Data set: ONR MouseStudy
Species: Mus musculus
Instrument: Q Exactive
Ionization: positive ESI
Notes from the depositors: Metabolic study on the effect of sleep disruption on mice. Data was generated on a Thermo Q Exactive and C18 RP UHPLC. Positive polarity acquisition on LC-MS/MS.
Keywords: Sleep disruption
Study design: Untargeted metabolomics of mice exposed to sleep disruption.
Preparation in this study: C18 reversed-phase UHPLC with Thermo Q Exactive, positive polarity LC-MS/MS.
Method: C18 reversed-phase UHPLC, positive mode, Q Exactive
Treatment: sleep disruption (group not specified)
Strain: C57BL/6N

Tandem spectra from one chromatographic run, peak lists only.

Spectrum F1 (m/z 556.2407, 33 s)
mass      Relative
227.1027  10000
138.0549  3306
168.0655  1777
126.0549  1749
297.1436  1566
338.1107  1254
96.0443   943
228.1060  936
167.0816  794
150.0552  553
280.1653  489
98.0601   483
326.1710  480
149.0709  443

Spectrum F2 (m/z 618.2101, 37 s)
mass      Relative
127.0324  10000
574.2218  4561
515.1473  3411
575.2242  1604
516.1489  560
249.0909  526
70.0654   472
84.0808   431
399.1257  403
235.0754  365
116.0700  362
129.0477  361
81.0334   347
111.0438  341

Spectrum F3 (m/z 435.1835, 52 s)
mass      Relative
435.1836  10000
287.1097  3511
229.0684  2512
136.0618  887
171.0628  489
288.1132  368
84.0810   356
81.0336   345
138.0550  334
319.1354  320
149.0230  285
403.1559  241
230.0714  145
70.0655   124

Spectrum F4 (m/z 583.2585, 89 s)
mass      Relative
583.2577  10000
229.0683  4438
287.1100  2462
377.1420  2306
435.1837  2288
319.1362  1242
171.0632  782
113.0208  510
261.0944  484
70.0654   425
378.1458  237
230.0724  231
436.1877  193
110.0714  153

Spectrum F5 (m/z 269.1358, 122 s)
mass      Relative
269.1327  10000
127.0754  1924
84.0809   1868
81.0701   1522
187.1115  1466
109.0648  1420
137.0594  1287
70.0653   1282
177.0909  1270
85.0649   1226
145.1013  1157
233.1168  1152
149.0960  1088
209.1162  1074

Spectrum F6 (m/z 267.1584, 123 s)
mass      Relative
267.1578  10000
147.1169  5515
189.1275  5064
107.0855  4931
84.0809   4614
249.1471  4123
231.1373  3988
119.0855  3967
205.1224  3868
219.1381  3572
145.1013  3521
203.1426  3409
171.1168  3379
204.1379  3379

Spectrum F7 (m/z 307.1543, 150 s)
mass      Relative
164.0707  10000
138.0914  3579
182.0812  2328
152.0708  1606
126.0220  1033
165.0744  1027
307.1542  974
136.0757  912
81.0700   512
170.0812  497
126.0912  492
84.0810   488
165.1275  419
69.0702   390

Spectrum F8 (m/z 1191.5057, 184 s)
mass      Relative
462.2671  10000
337.2522  4932
126.0219  4009
480.2779  2681
319.2417  2463
463.2702  2097
209.1326  1675
227.1433  1630
208.0639  1520
498.2883  1494
338.2555  997
213.1636  847
199.1480  806
227.1783  667

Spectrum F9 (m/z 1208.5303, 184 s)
mass      Relative
462.2673  10000
337.2522  4517
126.0220  2954
480.2780  2720
463.2704  2416
319.2417  2097
498.2885  1721
227.1431  1329
209.1325  1154
208.0637  1104
338.2562  1014
481.2795  670
516.2983  594
213.1635  580

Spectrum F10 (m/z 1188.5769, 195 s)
mass      Relative
344.1725  10000
343.1654  6250
593.3332  5293
594.3365  1924
345.1761  1731
468.2489  1277
469.2550  949
592.3215  773
591.3163  648
285.1584  222
470.2604  207

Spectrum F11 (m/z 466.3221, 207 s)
mass      Relative
81.0701   10000
95.0855   9604
159.1168  7251
76.0395   7236
109.1012  6919
337.2517  6855
145.1012  6836
133.1012  6455
107.0854  6094
161.1325  6021
119.0857  5938
147.1167  5933
279.2331  5879
412.2844  5659

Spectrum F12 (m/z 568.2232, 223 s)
mass      Relative
527.1984  10000
411.2207  6875
429.2312  5791
447.2419  3979
393.2097  3147
528.2021  2861
545.2082  2164
412.2243  2015
430.2342  1539
509.1889  1511
448.2456  1378
394.2138  842
487.3019  710
491.1791  605

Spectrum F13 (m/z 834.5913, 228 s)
mass      Relative
427.2456  10000
373.2738  6440
353.2481  2725
371.2585  2622
355.2627  2118
374.2771  1702
389.2683  1653
431.2799  1178
354.2518  980
372.2632  867
86.0968   775
356.2671  580
390.2711  577
211.1480  525

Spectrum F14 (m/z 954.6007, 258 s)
mass      Relative
413.3050  10000
466.3527  8677
395.2944  3276
414.3079  2515
467.3566  2145
373.2741  1259
355.2627  1072
448.3419  1035
396.2988  637
269.1893  446
377.2840  374
243.1742  289

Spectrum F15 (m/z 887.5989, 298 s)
mass      Relative
495.3078  10000
496.3112  2778
415.2817  1063
416.2853  223
